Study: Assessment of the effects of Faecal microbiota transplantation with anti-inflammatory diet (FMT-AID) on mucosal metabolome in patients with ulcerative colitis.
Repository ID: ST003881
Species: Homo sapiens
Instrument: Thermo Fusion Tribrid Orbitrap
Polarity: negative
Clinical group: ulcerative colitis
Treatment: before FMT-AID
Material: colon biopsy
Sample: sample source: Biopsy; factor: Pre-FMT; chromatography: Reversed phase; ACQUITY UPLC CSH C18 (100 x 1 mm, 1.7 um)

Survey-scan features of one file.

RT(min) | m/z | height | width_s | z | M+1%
8.49 | 173.539 | 2.3e4 | 43 | - | -
8.49 | 203.129 | 1.9e4 | 11 | - | -
8.49 | 289.130 | 1.7e4 | 7 | - | -
8.49 | 253.108 | 1.3e4 | 21 | - | -
8.49 | 295.119 | 1.1e4 | 12 | - | -
8.49 | 257.130 | 9.9e3 | 12 | - | -
8.49 | 188.986 | 8.2e3 | 59 | - | -
8.49 | 455.098 | 6.8e3 | 34 | - | -
8.52 | 154.974 | 2.5e4 | 151 | - | -
8.52 | 245.140 | 1.8e4 | 27 | - | -
8.52 | 181.992 | 1.4e4 | 119 | - | -
8.52 | 252.088 | 1.2e4 | 9 | - | -
8.52 | 333.146 | 9.1e3 | 18 | - | -
8.52 | 179.071 | 8.8e3 | 34 | - | -
8.52 | 112.023 | 8.1e3 | 11 | - | -
8.52 | 193.072 | 7.8e3 | 69 | - | -
8.55 | 162.056 | 6.2e4 | 9 | 1 | 13
8.55 | 375.120 | 1.3e4 | 7 | - | -
8.55 | 248.073 | 9.6e3 | 71 | - | -
8.55 | 293.078 | 9.4e3 | 36 | - | -
8.55 | 112.972 | 9.2e3 | 62 | - | -
8.58 | 185.082 | 3.6e4 | 69 | - | -
8.58 | 215.922 | 1.7e4 | 66 | - | -
8.58 | 306.919 | 1.4e4 | 75 | - | -
8.58 | 102.949 | 1.3e4 | 64 | - | -
8.58 | 772.337 | 1.2e4 | 18 | - | -
8.58 | 112.988 | 1.1e4 | 28 | - | -
8.58 | 481.219 | 1.0e4 | 28 | - | -
8.58 | 246.062 | 9.9e3 | 32 | - | -
8.58 | 323.125 | 9.1e3 | 21 | - | -
8.58 | 461.185 | 7.6e3 | 12 | - | -
8.61 | 91.013 | 4.3e4 | 32 | - | -
8.61 | 360.239 | 1.8e4 | 9 | - | -
8.61 | 244.972 | 1.7e4 | 100 | - | -
8.61 | 300.902 | 1.2e4 | 261 | - | -
8.61 | 167.071 | 1.2e4 | 39 | - | -
8.61 | 167.035 | 1.1e4 | 192 | - | -
8.61 | 273.135 | 1.1e4 | 34 | - | -
8.61 | 155.035 | 9.1e3 | 60 | - | -
8.61 | 130.947 | 7.1e3 | 16 | - | -
8.64 | 214.145 | 5.8e4 | 7 | - | -
8.64 | 173.118 | 5.8e4 | 9 | - | -
8.64 | 294.954 | 1.8e4 | 132 | - | -
8.64 | 202.072 | 1.2e4 | 288 | - | -
8.64 | 218.963 | 1.0e4 | 20 | - | -
8.64 | 251.129 | 9.0e3 | 11 | - | -
8.64 | 210.041 | 8.7e3 | 16 | - | -
8.64 | 211.918 | 8.0e3 | 25 | - | -
8.66 | 319.166 | 5.0e4 | 27 | 1 | 24
8.66 | 146.938 | 4.6e4 | 120 | - | -
8.66 | 301.120 | 2.8e4 | 11 | - | -
8.66 | 155.071 | 1.8e4 | 20 | - | -
8.66 | 207.066 | 1.2e4 | 36 | - | -
8.66 | 461.146 | 8.9e3 | 11 | - | -
8.66 | 187.061 | 7.4e3 | 21 | - | -
8.69 | 152.035 | 7.5e4 | 28 | - | -
8.69 | 446.906 | 3.6e4 | 91 | - | -
8.69 | 134.061 | 3.4e4 | 14 | - | -
8.69 | 329.114 | 2.5e4 | 12 | - | -
8.69 | 152.083 | 1.4e4 | 329 | - | -
8.69 | 397.061 | 1.3e4 | 12 | - | -
8.69 | 239.093 | 1.1e4 | 25 | - | -
8.69 | 301.036 | 1.0e4 | 7 | - | -
8.72 | 440.211 | 4.9e4 | 9 | - | -
8.72 | 232.561 | 3.5e4 | 112 | - | -
8.72 | 246.038 | 1.3e4 | 9 | - | -
8.72 | 241.108 | 1.3e4 | 64 | - | -
8.72 | 243.033 | 1.2e4 | 94 | - | -
8.72 | 200.986 | 9.5e3 | 30 | - | -
8.72 | 116.930 | 8.9e3 | 18 | - | -
8.72 | 174.960 | 7.1e3 | 21 | - | -
8.75 | 140.986 | 5.9e4 | 222 | - | -
8.75 | 267.044 | 4.7e4 | 100 | - | -
8.75 | 383.154 | 3.1e4 | 73 | - | -
8.75 | 258.171 | 2.7e4 | 7 | - | -
8.75 | 454.221 | 2.7e4 | 7 | - | -
8.75 | 514.893 | 2.1e4 | 61 | - | -
8.75 | 343.213 | 1.4e4 | 21 | - | -
8.75 | 390.874 | 1.2e4 | 91 | - | -
8.75 | 287.612 | 1.1e4 | 18 | - | -
8.75 | 516.156 | 1.1e4 | 9 | - | -
8.75 | 368.890 | 9.5e3 | 183 | - | -
8.75 | 459.170 | 8.7e3 | 32 | - | -
8.78 | 313.120 | 8.0e4 | 11 | 1 | 17
8.78 | 440.889 | 2.5e4 | 229 | - | -
8.78 | 225.113 | 2.2e4 | 59 | - | -
8.78 | 299.104 | 1.9e4 | 12 | - | -
8.78 | 335.161 | 1.8e4 | 12 | - | -
8.78 | 331.130 | 1.6e4 | 12 | - | -
8.78 | 508.876 | 1.6e4 | 84 | - | -
8.78 | 320.886 | 1.1e4 | 100 | - | -
8.78 | 324.883 | 9.7e3 | 12 | - | -
8.81 | 223.096 | 4.7e4 | 7 | - | -
8.81 | 172.991 | 4.5e4 | 107 | - | -
8.81 | 289.156 | 2.7e4 | 11 | - | -
8.81 | 231.052 | 2.6e4 | 109 | - | -
8.81 | 253.145 | 1.6e4 | 14 | - | -
8.81 | 645.290 | 1.1e4 | 27 | - | -
8.81 | 213.964 | 9.7e3 | 62 | - | -
8.81 | 171.947 | 8.9e3 | 41 | - | -
8.84 | 163.040 | 4.8e4 | 116 | - | -
8.84 | 379.122 | 4.7e4 | 59 | - | -
8.84 | 257.166 | 2.9e4 | 12 | - | -
8.84 | 185.038 | 2.2e4 | 101 | - | -
8.84 | 379.188 | 1.7e4 | 12 | - | -
8.84 | 255.124 | 1.5e4 | 46 | - | -
8.84 | 267.546 | 1.4e4 | 101 | - | -
8.84 | 285.041 | 1.3e4 | 7 | - | -
8.84 | 180.900 | 1.1e4 | 71 | - | -
8.84 | 391.086 | 9.5e3 | 32 | - | -
8.84 | 266.538 | 8.6e3 | 96 | - | -
8.84 | 257.919 | 8.4e3 | 41 | - | -
8.87 | 91.005 | 4.5e4 | 32 | - | -
8.87 | 271.109 | 3.3e4 | 9 | - | -
8.87 | 258.916 | 2.7e4 | 114 | - | -
8.87 | 387.239 | 1.9e4 | 7 | - | -
8.87 | 178.015 | 1.8e4 | 217 | - | -
8.87 | 280.104 | 1.0e4 | 242 | - | -
8.87 | 218.972 | 9.4e3 | 69 | - | -
8.87 | 193.087 | 9.0e3 | 11 | - | -
8.90 | 233.057 | 2.0e4 | 91 | - | -
8.90 | 185.118 | 2.0e4 | 27 | - | -
8.90 | 445.151 | 1.8e4 | 9 | - | -
8.90 | 483.236 | 1.5e4 | 20 | - | -
8.90 | 386.128 | 1.4e4 | 61 | - | -
8.90 | 582.881 | 8.8e3 | 27 | - | -
8.93 | 378.204 | 6.1e4 | 7 | - | -
8.93 | 305.083 | 5.1e4 | 7 | - | -
8.93 | 291.172 | 3.1e4 | 9 | - | -
8.93 | 337.177 | 1.6e4 | 9 | - | -
8.93 | 456.206 | 1.5e4 | 43 | - | -
8.93 | 411.239 | 1.4e4 | 12 | - | -
8.96 | 223.098 | 5.4e4 | 9 | - | -
8.96 | 407.208 | 5.1e4 | 7 | - | -
8.96 | 259.182 | 4.7e4 | 11 | - | -
8.96 | 385.187 | 4.1e4 | 7 | - | -
8.96 | 329.191 | 4.1e4 | 7 | - | -
8.96 | 239.129 | 3.6e4 | 9 | - | -
8.96 | 339.181 | 3.3e4 | 7 | - | -
8.96 | 240.051 | 3.0e4 | 12 | - | -
8.96 | 303.172 | 2.3e4 | 9 | - | -
8.96 | 241.145 | 1.6e4 | 34 | - | -
8.96 | 84.990 | 1.2e4 | 93 | - | -
8.96 | 458.862 | 1.0e4 | 69 | - | -
8.96 | 102.938 | 9.3e3 | 16 | - | -
8.96 | 109.029 | 8.6e3 | 12 | - | -
8.96 | 130.947 | 7.9e3 | 11 | - | -
8.96 | 100.945 | 7.6e3 | 30 | - | -
8.99 | 381.203 | 4.6e4 | 9 | - | -
8.99 | 526.248 | 1.5e4 | 41 | - | -
8.99 | 543.264 | 1.4e4 | 39 | - | -
8.99 | 439.177 | 8.7e3 | 18 | - | -
9.02 | 445.190 | 7.2e4 | 57 | - | -
9.02 | 469.246 | 7.0e4 | 11 | 1 | 29
9.02 | 166.051 | 4.3e4 | 12 | - | -
9.02 | 91.013 | 3.8e4 | 80 | - | -
9.02 | 477.140 | 3.4e4 | 7 | - | -
9.02 | 515.153 | 3.2e4 | 64 | - | -
9.02 | 246.075 | 2.3e4 | 82 | - | -
9.02 | 213.113 | 2.2e4 | 21 | - | -
9.02 | 171.012 | 2.1e4 | 98 | - | -
9.02 | 238.932 | 1.8e4 | 73 | - | -
9.02 | 213.015 | 1.6e4 | 52 | - | -
9.02 | 442.191 | 1.6e4 | 48 | - | -
9.02 | 183.103 | 1.6e4 | 25 | - | -
9.02 | 335.198 | 1.4e4 | 9 | - | -
9.02 | 227.090 | 1.4e4 | 7 | - | -
9.02 | 448.209 | 1.3e4 | 57 | - | -
9.05 | 316.948 | 7.3e4 | 102 | - | -
9.05 | 431.135 | 5.8e4 | 9 | - | -
9.05 | 102.957 | 5.7e4 | 315 | - | -
9.05 | 253.108 | 5.4e4 | 9 | - | -
9.05 | 341.114 | 3.3e4 | 12 | - | -
9.05 | 209.082 | 3.3e4 | 7 | - | -
9.05 | 384.936 | 3.3e4 | 84 | - | -
9.05 | 479.156 | 2.1e4 | 11 | - | -
9.05 | 443.175 | 2.1e4 | 62 | - | -
9.05 | 287.150 | 2.1e4 | 12 | - | -
9.05 | 452.923 | 1.9e4 | 71 | - | -
9.05 | 414.168 | 1.5e4 | 48 | - | -
9.05 | 195.066 | 1.5e4 | 89 | - | -
9.05 | 585.311 | 1.5e4 | 39 | - | -
9.05 | 162.982 | 1.3e4 | 142 | - | -
9.05 | 68.996 | 1.1e4 | 50 | - | -
9.05 | 132.948 | 1.1e4 | 80 | - | -
9.05 | 145.942 | 1.0e4 | 142 | - | -
9.05 | 135.031 | 8.8e3 | 14 | - | -
9.05 | 116.931 | 8.3e3 | 45 | - | -
9.08 | 504.181 | 8.0e4 | 7 | - | -
9.08 | 378.919 | 7.7e4 | 105 | - | -
9.08 | 435.225 | 3.8e4 | 7 | - | -
9.08 | 408.208 | 2.2e4 | 12 | - | -
9.08 | 283.155 | 2.0e4 | 18 | - | -
9.08 | 197.020 | 1.7e4 | 7 | - | -
9.08 | 387.185 | 1.6e4 | 59 | - | -
9.08 | 394.891 | 1.5e4 | 62 | - | -
9.08 | 179.071 | 1.4e4 | 12 | - | -
9.08 | 187.942 | 1.3e4 | 130 | - | -
9.08 | 413.255 | 9.4e3 | 9 | - | -
9.11 | 286.130 | 3.2e4 | 7 | - | -
